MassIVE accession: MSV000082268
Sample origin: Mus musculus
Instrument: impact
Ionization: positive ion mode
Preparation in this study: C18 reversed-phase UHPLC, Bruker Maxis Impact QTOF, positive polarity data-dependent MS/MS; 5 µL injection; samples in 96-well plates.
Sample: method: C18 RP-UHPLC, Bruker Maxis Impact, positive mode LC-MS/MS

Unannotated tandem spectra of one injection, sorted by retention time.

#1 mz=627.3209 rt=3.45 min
477.986 / 6
479.996 / 7
542.002 / 14
623.032 / 6
624.033 / 100
625.037 / 19
627.318 / 17

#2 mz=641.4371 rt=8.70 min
283.273 / 5
311.291 / 7
641.436 / 100

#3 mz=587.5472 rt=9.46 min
558.020 / 4
587.550 / 100

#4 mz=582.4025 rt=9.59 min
582.402 / 100

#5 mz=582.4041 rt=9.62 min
558.019 / 4
582.403 / 100

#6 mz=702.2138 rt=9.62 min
149.043 / 8
223.062 / 40
224.064 / 10
225.040 / 12
226.042 / 7
267.000 / 8
281.049 / 10
285.009 / 22
286.004 / 6
297.081 / 14
299.061 / 49
301.059 / 10
341.018 / 15
355.071 / 100
356.069 / 33
357.066 / 18
359.026 / 42
360.023 / 17
361.032 / 8
371.101 / 30
372.098 / 8
373.080 / 8
429.088 / 21
430.091 / 5
431.091 / 5
445.123 / 5

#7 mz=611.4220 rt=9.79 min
608.751 / 12
609.086 / 13
609.335 / 4
609.418 / 9
609.748 / 4
611.425 / 100

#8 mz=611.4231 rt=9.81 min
608.746 / 7
609.083 / 10
609.418 / 4
609.757 / 3
611.423 / 100

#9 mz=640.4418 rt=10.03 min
639.393 / 3
640.445 / 100

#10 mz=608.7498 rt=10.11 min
605.416 / 7
608.752 / 100

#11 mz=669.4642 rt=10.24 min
669.467 / 100
669.903 / 4
